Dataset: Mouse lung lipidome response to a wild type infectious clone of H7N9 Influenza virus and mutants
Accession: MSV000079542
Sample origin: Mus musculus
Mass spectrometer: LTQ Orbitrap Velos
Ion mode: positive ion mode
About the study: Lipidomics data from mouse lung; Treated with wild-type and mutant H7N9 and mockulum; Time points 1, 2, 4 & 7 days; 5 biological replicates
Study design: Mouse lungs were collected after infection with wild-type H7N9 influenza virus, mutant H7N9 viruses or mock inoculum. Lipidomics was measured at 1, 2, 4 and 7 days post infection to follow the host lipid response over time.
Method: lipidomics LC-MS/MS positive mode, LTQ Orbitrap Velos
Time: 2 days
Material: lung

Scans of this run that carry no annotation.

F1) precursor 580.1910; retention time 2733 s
184.1359; 18
237.1191; 23
239.2752; 23
240.2082; 24
265.2665; 32
266.2440; 44
267.2539; 28
323.3979; 16
425.4657; 16
464.7950; 16
517.4974; 35
519.5144; 32
520.4490; 26
535.5332; 87
561.5323; 38
562.5436; 100
563.6183; 34
564.2584; 22

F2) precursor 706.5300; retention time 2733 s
184.0732; 100
185.0768; 23
186.0775; 10

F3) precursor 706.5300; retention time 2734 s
184.0343; 100
185.0145; 29
186.0204; 12

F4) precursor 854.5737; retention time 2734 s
91.0540; 3
95.0851; 4
120.9662; 17
124.0372; 4
124.9998; 5
184.0730; 100
207.9977; 10
222.0133; 26
485.2024; 7
767.4564; 12

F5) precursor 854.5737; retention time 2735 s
184.0157; 13
207.9702; 8
221.9841; 21
494.6892; 7
588.4113; 8
610.5771; 16
647.5410; 9
669.5959; 100
670.5581; 6
753.5901; 44
756.5920; 7
767.5006; 63
795.5127; 8
796.6981; 11
809.6039; 12
819.3243; 4
836.6716; 33
837.7819; 7

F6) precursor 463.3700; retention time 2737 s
141.0260; 42
142.0640; 31
155.1479; 25
156.1535; 22
157.1111; 11
289.0728; 20
290.0997; 47
291.1129; 49
303.0587; 15
304.1360; 40
305.2247; 52
308.1984; 17
309.1512; 15
322.2891; 10
323.2401; 12
351.1645; 14
445.3979; 39
446.1291; 100

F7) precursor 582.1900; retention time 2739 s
237.0732; 28
311.1270; 6
371.0937; 10
503.2552; 3
519.3096; 13
525.2342; 4
526.3095; 6
532.1028; 4
533.1603; 100
534.0535; 4
536.6694; 3
537.5036; 6
564.4501; 10
565.5393; 4

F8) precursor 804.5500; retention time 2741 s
184.0109; 100
281.0966; 4
355.1614; 4
371.1089; 5
429.0953; 5
444.2867; 8
445.1024; 5
503.0812; 10
605.6434; 4
619.5939; 16
741.1940; 6
745.5411; 7
786.5638; 17

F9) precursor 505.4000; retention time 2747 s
221.0405; 18
223.0287; 10
280.9837; 74
282.0819; 32
282.9811; 100
341.0624; 7
343.0166; 10
416.3203; 10
417.0594; 48
442.3161; 8
445.4187; 11
447.2991; 16
459.5485; 21
460.3009; 81
487.4401; 47
488.5405; 20
489.1617; 11
497.0341; 9

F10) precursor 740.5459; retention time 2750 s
377.3252; 5
599.5826; 18
604.5630; 4
639.4297; 10
647.4922; 3
681.5796; 4
695.4604; 100
722.6140; 12

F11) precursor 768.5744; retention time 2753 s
95.0856; 4
109.1012; 4
184.0731; 4
198.9740; 20
239.2368; 10
313.2737; 15
551.5025; 100

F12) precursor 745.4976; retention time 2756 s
184.0806; 3
194.9754; 100
489.3044; 5
551.5408; 77
573.5273; 49
591.5546; 9
727.7224; 3

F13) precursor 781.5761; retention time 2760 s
183.9893; 100
185.0046; 14
231.0181; 16
341.3543; 8
361.2719; 5
525.3829; 5
543.2653; 12
551.5739; 15
564.5083; 5
640.6454; 18
705.6459; 4
717.6786; 4
718.6567; 6
721.3680; 9
722.5642; 5
723.6364; 10
736.4122; 9
763.5211; 68

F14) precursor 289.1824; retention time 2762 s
106.0641; 25
107.0572; 17
125.0419; 10
139.0697; 7
177.1524; 7
189.0341; 6
205.0320; 15
207.0755; 8
215.1670; 9
226.2118; 11
227.2017; 14
229.0990; 22
230.1390; 5
243.2887; 7
244.1090; 7
253.1939; 16
271.1556; 100
272.1450; 21

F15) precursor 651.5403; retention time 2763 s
143.1175; 8
159.1145; 10
169.0714; 9
171.0481; 10
173.0896; 8
183.1641; 7
185.0465; 7
197.1186; 10
201.1212; 8
211.1654; 10
213.1544; 7
267.3076; 12
293.2247; 10
311.2788; 7
341.3090; 100
367.2992; 20
595.5248; 8
633.4836; 16

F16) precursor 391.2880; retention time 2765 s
113.0576; 35
148.9664; 95
166.9923; 20
261.0840; 26
279.1199; 100
373.2787; 12

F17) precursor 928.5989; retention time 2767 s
542.4756; 17
623.6417; 53
627.6470; 21
667.8515; 15
668.5756; 31
704.6920; 14
743.7515; 29
762.1034; 16
810.5939; 16
826.6857; 26
841.6458; 25
866.5306; 15
868.5079; 26
869.6050; 21
870.6334; 40
910.7384; 100
911.6995; 46
920.1154; 15

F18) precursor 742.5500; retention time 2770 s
184.0103; 48
379.3509; 4
382.2688; 5
570.4704; 4
601.5784; 50
644.6369; 4
648.6331; 4
649.5479; 13
679.4762; 6
682.5403; 4
683.4449; 44
684.7682; 6
696.4906; 22
697.4906; 100
698.6206; 5
707.6960; 3
724.5785; 23
725.6100; 9

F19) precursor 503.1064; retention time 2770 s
147.0655; 9
149.0447; 100
167.0552; 20
221.0839; 20
239.0947; 9
281.0510; 67
299.0616; 85
326.9656; 15
341.0176; 12
344.9758; 46
359.0283; 19
415.0364; 28

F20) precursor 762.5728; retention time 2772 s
184.0349; 19
577.5638; 40
621.5594; 100
622.3890; 4
704.5167; 10
706.4711; 4
727.2078; 4
744.5826; 14
762.5775; 10

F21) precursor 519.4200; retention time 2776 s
133.1493; 15
163.0392; 74
281.0702; 52
297.1217; 54
341.1533; 9
415.1210; 100
416.1336; 37
438.3913; 11
456.3075; 11
459.3890; 9
461.5274; 12
473.4123; 11
474.3929; 99
483.5124; 10
500.5333; 44
501.4433; 78
502.4858; 27
503.2707; 25

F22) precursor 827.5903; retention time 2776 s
95.0855; 4
102.0550; 100
121.1012; 4
146.9817; 3
184.0731; 16
279.2680; 12
324.2902; 4
644.4710; 5

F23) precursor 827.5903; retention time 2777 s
324.2668; 30
361.2693; 16
441.3282; 4
496.3591; 8
542.3189; 36
583.5364; 100
584.1595; 4
767.4988; 12
768.5162; 10
781.6927; 3
782.5563; 32
809.5768; 9

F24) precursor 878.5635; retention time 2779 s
183.9802; 100
350.2883; 9
385.2637; 4
386.3709; 7
550.3489; 4
566.4808; 6
567.3329; 9
568.4418; 5
577.5653; 5
618.7198; 3
633.7311; 6
634.6451; 60
693.6521; 5
791.5074; 10
815.6888; 6
833.0919; 5
833.7411; 17
860.5630; 10

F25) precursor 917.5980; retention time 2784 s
195.0165; 54
217.1689; 11
219.1017; 51
346.2288; 17
524.3033; 16
564.4211; 48
580.4084; 10
629.6671; 12
630.3557; 9
632.3521; 20
648.3492; 12
686.4093; 28
742.4893; 31
743.4724; 12
782.1156; 9
799.5474; 100
899.7097; 20
900.7061; 9

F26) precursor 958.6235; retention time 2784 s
551.7471; 3
621.6167; 5
651.5327; 8
652.7081; 27
653.6398; 100
698.3821; 3
798.7133; 3
852.9399; 3
864.6044; 4
898.6400; 4
910.4307; 5
913.1067; 4
913.7234; 8
926.6698; 5
927.5693; 4
940.7015; 19

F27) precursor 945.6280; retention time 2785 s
219.0922; 32
261.1832; 17
279.0998; 28
362.2158; 34
524.3631; 4
564.3884; 7
579.4236; 6
580.4013; 4
624.4059; 100
725.5632; 8
742.4105; 4
743.4617; 5
770.5271; 5
783.5997; 5
787.5690; 6
799.6309; 15
826.6328; 7
927.7043; 4

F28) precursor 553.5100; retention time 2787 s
123.0612; 10
124.1265; 6
125.0891; 4
137.0365; 9
138.0620; 6
151.1247; 8
152.1343; 4
165.1989; 4
221.2269; 11
222.1699; 10
239.2098; 82
240.2047; 100
241.2950; 22
504.1593; 7
508.5067; 4
535.4432; 5
536.1923; 8

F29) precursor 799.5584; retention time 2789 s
163.1118; 4
184.0732; 100
185.0769; 10
193.0371; 8
206.1654; 4
219.1381; 8
219.1741; 100
234.1614; 36
307.1160; 23
363.1790; 78
469.2234; 3
525.2833; 10
552.5114; 5
581.3430; 5

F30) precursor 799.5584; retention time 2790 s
184.0697; 9
307.0995; 7
363.1272; 16
469.2439; 7
525.2390; 22
551.5615; 4
552.5064; 21
581.3427; 58
585.6238; 3
614.6168; 17
627.6487; 15
687.4146; 21
740.4609; 6
741.5297; 8
743.4038; 100
781.6339; 14
799.5510; 11

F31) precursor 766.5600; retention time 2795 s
183.9415; 20
198.8957; 57
375.3025; 5
403.2486; 12
489.2879; 4
511.2831; 16
549.4977; 16
551.5522; 5
594.5789; 6
613.5421; 7
624.6880; 4
625.5386; 100
643.4491; 10
685.6771; 6
703.5530; 9
707.6072; 5
748.5474; 26
749.5548; 14

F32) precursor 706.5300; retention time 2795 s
124.9999; 3
184.0733; 100
185.0770; 22
186.0777; 10

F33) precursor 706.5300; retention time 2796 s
184.0089; 100
184.9768; 28
185.9903; 14

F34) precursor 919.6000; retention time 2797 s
373.2551; 21
467.1665; 22
544.3926; 10
614.9304; 18
621.5082; 13
627.6068; 13
628.4733; 11
643.6366; 10
659.8775; 12
677.5651; 30
727.5984; 14
734.5524; 13
757.6254; 10
845.6653; 21
849.8773; 14
859.7061; 20
871.6650; 23
901.6934; 100

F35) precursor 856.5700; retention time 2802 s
184.0483; 100
185.0211; 25
186.0308; 6
671.5204; 95
769.5164; 9
838.6660; 8

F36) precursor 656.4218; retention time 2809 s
443.1766; 17
499.2392; 100
555.3013; 16

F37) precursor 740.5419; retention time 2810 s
184.0219; 3
364.3061; 6
377.2919; 9
568.5967; 4
599.5834; 18
639.3499; 11
647.4240; 13
677.4519; 9
695.4496; 100
722.6064; 22
723.5254; 3

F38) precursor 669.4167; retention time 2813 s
195.0270; 21
295.2521; 14
416.1395; 17
431.1067; 58
432.0332; 84
474.2468; 27
484.4577; 21
504.1621; 38
521.7844; 60
564.1033; 66
588.4325; 17
595.0575; 26
606.6063; 21
610.8589; 14
611.5085; 93
613.2952; 20
624.3394; 100
651.4483; 91

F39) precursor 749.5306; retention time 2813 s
184.0439; 87
390.3453; 13
491.1678; 11
493.3391; 13
497.5126; 9
564.5287; 8
577.5492; 100
578.5801; 30
651.5414; 19
659.7449; 9
686.7421; 8
690.5787; 31
691.5911; 11
704.6572; 24
713.7445; 22
731.5796; 67
732.6951; 18
749.5397; 70

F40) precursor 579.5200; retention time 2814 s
121.0395; 8
135.0494; 10
136.1136; 7
137.1163; 10
149.0861; 7
239.1847; 32
240.1711; 44
241.1595; 19
247.2771; 13
248.2564; 21
265.1911; 65
266.2012; 100
267.1959; 42
321.2285; 10
322.3012; 20
323.2734; 17
505.5157; 26
523.4644; 12

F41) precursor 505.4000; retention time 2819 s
281.1612; 38
282.0977; 14
283.0864; 37
343.1611; 7
417.0689; 22
424.2558; 12
431.4656; 7
442.3611; 19
446.4034; 9
447.3641; 9
451.4680; 7
459.3576; 22
460.4167; 82
462.4577; 10
469.4897; 8
487.5016; 100
488.4791; 27
489.1439; 34

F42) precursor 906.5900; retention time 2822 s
341.0598; 14
355.0334; 42
429.0593; 100
503.1380; 8
591.4998; 19
600.5400; 11
601.5038; 46
617.5415; 8
646.4845; 10
651.4423; 8
816.6171; 11
825.7471; 8
843.5990; 15
846.6488; 10
848.5095; 68
887.8901; 11
888.6421; 38
889.6616; 48

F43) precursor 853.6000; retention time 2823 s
324.3114; 14
350.3441; 19
361.3278; 9
387.3710; 6
467.3608; 3
496.3691; 3
522.4401; 3
542.2905; 18
568.2845; 12
609.5845; 100
808.6097; 37

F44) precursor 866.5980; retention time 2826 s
258.0477; 62
386.2990; 10
480.5233; 9
551.6124; 10
565.2525; 11
609.6449; 100
621.8680; 9
622.6562; 13
627.7205; 9
652.6490; 11
655.3636; 11
681.6887; 78
765.6095; 29
803.1718; 48
807.6699; 22
808.6278; 27
821.6952; 19
848.7008; 36

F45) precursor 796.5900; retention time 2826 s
95.0856; 6
97.1013; 3
109.1013; 5
184.0731; 9
239.2368; 3
265.2523; 5
266.2556; 4
313.2736; 4
314.2764; 5
339.2891; 7
340.2925; 6
341.2958; 3
577.5176; 14
578.5214; 30
579.5251; 100
625.5181; 3

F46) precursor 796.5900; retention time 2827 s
577.6251; 16
578.6339; 33
579.5592; 100
625.5763; 8

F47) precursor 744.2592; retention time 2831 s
223.0911; 4
280.9939; 7
297.1124; 7
341.0803; 4
355.0464; 30
371.0851; 29
429.0769; 100
445.1134; 48
519.1898; 6
651.1582; 8
667.0779; 45
681.1810; 29
684.6307; 4

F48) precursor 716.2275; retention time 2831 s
124.0714; 4
157.8686; 4
172.8810; 4
184.0730; 100
237.0794; 27
272.8623; 5
281.0512; 10
285.0047; 7
299.0620; 7
329.1354; 5
341.0164; 10
343.8308; 4
355.0679; 28
359.0263; 14
448.3861; 4
577.4968; 7
650.4146; 4

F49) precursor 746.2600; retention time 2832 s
184.0076; 18
355.1061; 17
356.0605; 12
357.0399; 18
371.0663; 22
372.1622; 11
373.0779; 22
429.0860; 43
430.0911; 40
431.0822; 100
445.1683; 20
446.1347; 17
447.0999; 50
521.1714; 11
575.6309; 35
653.1370; 14
669.0641; 79
683.2073; 60

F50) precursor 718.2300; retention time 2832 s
184.0523; 10
355.0950; 11
356.1240; 8
357.1530; 19
371.1583; 12
372.2273; 10
373.1570; 24
429.1189; 34
430.1199; 31
431.1381; 70
445.2066; 18
446.2707; 18
447.1400; 52
521.1714; 9
653.2476; 13
668.5868; 28
669.2249; 100
683.2861; 70

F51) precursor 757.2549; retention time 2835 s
183.9990; 100
185.0709; 33
186.0435; 10
455.5527; 4
469.2116; 4
573.6067; 5
578.4725; 4
611.4945; 4
616.5867; 11
647.6290; 5
693.7299; 10
697.5081; 12
698.4159; 19
701.4644; 5
712.4380; 4
713.5463; 5
738.9076; 10
739.6306; 18

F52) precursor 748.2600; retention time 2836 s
184.0265; 45
357.1331; 15
358.0268; 9
373.0854; 24
374.2155; 9
375.2429; 10
429.1452; 10
430.1960; 22
431.0777; 84
432.0517; 50
433.0627; 85
447.0636; 38
448.0921; 17
449.1117; 41
655.0881; 18
670.9811; 100
684.0933; 9
685.2000; 81

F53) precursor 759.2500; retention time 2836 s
184.0463; 100
185.0551; 9
281.0474; 17
282.0682; 22
356.2079; 4
429.0700; 11
430.1234; 14
503.2868; 7
504.2303; 15
586.5785; 3
594.1968; 11
605.5181; 5
700.6021; 14
710.2861; 5
716.2294; 4
740.7051; 4
741.6783; 11
742.2830; 5

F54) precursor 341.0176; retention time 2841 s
97.0687; 19
109.0593; 24
123.1129; 16
125.0325; 12
135.0844; 6
137.0849; 10
165.1308; 5
249.2536; 10
265.2888; 12
267.2110; 56
281.2306; 9
285.2378; 84
295.2753; 6
299.2087; 7
322.2482; 14
323.2029; 31
324.9404; 100
325.9970; 13

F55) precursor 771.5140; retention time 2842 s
194.9286; 88
386.2639; 5
515.2491; 5
577.5505; 77
599.5548; 100
600.4358; 4
617.6097; 7
753.4813; 5

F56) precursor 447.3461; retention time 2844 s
99.0975; 14
141.1025; 66
148.9580; 7
289.1120; 100
307.1793; 30
431.0919; 16

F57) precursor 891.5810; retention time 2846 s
219.1659; 72
564.4106; 38
603.4940; 21
628.7165; 40
629.6635; 43
630.5945; 19
631.5454; 61
632.3940; 16
652.8680; 16
706.6345; 57
782.4554; 21
799.6232; 81
809.3861; 17
831.9070; 16
833.5569; 18
848.2363; 20
872.9298; 20
873.7491; 100

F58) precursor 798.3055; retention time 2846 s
100.1121; 26
184.0730; 100
185.0766; 7
195.0028; 7
339.2859; 5
580.5256; 3
581.5335; 3
603.5374; 12

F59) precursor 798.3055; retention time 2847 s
183.9810; 11
577.5291; 7
578.5572; 38
579.6144; 52
580.5620; 100
581.5773; 26
603.6096; 53
613.4810; 10
625.6464; 8
626.6661; 12
735.5491; 4
779.6002; 8
780.6094; 16

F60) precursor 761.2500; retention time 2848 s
183.9791; 100
184.9860; 11
236.9990; 5
504.1661; 6
505.2973; 9
506.2060; 11
576.5775; 11
578.5885; 5
588.7002; 7
589.4738; 11
619.6193; 7
620.6481; 18
702.4760; 6
703.5706; 4
731.4426; 5
742.6868; 11
743.6722; 34
744.6587; 7
